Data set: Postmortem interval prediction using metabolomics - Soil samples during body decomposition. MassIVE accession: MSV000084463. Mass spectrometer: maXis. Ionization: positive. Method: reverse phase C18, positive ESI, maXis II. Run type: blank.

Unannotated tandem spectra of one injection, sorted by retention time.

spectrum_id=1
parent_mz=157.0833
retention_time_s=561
mz 81.982 | intensity 12
mz 157.084 | intensity 100

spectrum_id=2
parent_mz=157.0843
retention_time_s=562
mz 102.094 | intensity 6
mz 115.968 | intensity 5
mz 157.085 | intensity 100

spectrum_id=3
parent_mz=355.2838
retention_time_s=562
mz 193.146 | intensity 53
mz 241.168 | intensity 68
mz 286.971 | intensity 56
mz 335.189 | intensity 58
mz 337.276 | intensity 36
mz 348.124 | intensity 38
mz 353.131 | intensity 100
mz 353.264 | intensity 49

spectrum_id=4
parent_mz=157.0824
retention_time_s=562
mz 135.026 | intensity 4
mz 157.081 | intensity 100

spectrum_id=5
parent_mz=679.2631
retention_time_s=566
mz 283.255 | intensity 6
mz 337.102 | intensity 37
mz 338.103 | intensity 7
mz 365.137 | intensity 100
mz 366.138 | intensity 18
mz 367.134 | intensity 3
mz 676.615 | intensity 3

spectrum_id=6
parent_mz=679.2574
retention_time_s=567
mz 283.258 | intensity 6
mz 337.026 | intensity 2
mz 337.103 | intensity 54
mz 338.105 | intensity 9
mz 339.108 | intensity 2
mz 365.132 | intensity 100
mz 366.136 | intensity 23
mz 367.131 | intensity 4
mz 677.606 | intensity 3

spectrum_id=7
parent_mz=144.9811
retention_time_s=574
mz 121.942 | intensity 17
mz 121.965 | intensity 100
mz 123.970 | intensity 7
mz 131.943 | intensity 11
mz 131.967 | intensity 8
mz 134.955 | intensity 8
mz 144.980 | intensity 79

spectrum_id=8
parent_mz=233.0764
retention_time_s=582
mz 215.028 | intensity 6
mz 233.076 | intensity 100

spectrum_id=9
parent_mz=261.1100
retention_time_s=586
mz 176.943 | intensity 4
mz 227.171 | intensity 3
mz 259.114 | intensity 4
mz 261.112 | intensity 100

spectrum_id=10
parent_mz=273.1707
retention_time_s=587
mz 90.042 | intensity 100

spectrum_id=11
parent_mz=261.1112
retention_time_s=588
mz 203.061 | intensity 3
mz 219.005 | intensity 4
mz 258.270 | intensity 2
mz 258.921 | intensity 2
mz 261.111 | intensity 100

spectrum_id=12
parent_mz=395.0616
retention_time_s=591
mz 216.750 | intensity 5
mz 262.106 | intensity 5
mz 336.996 | intensity 7
mz 337.059 | intensity 26
mz 337.097 | intensity 100
mz 338.099 | intensity 23
mz 338.827 | intensity 3
mz 339.105 | intensity 2
mz 357.147 | intensity 3
mz 378.306 | intensity 6
mz 378.333 | intensity 6

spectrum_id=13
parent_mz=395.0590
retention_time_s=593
mz 159.091 | intensity 5
mz 185.891 | intensity 7
mz 225.992 | intensity 8
mz 299.255 | intensity 4
mz 316.963 | intensity 7
mz 333.160 | intensity 5
mz 337.032 | intensity 3
mz 337.107 | intensity 100
mz 338.101 | intensity 17
mz 338.875 | intensity 2
mz 339.120 | intensity 6
mz 339.925 | intensity 3
mz 379.291 | intensity 6
mz 393.178 | intensity 10

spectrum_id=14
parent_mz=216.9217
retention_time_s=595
mz 90.978 | intensity 40
mz 198.193 | intensity 100

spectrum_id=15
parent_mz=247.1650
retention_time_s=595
mz 124.088 | intensity 100
mz 180.883 | intensity 10
mz 189.110 | intensity 8
mz 247.163 | intensity 60

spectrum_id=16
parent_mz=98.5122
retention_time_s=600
mz 86.999 | intensity 100
mz 89.936 | intensity 55
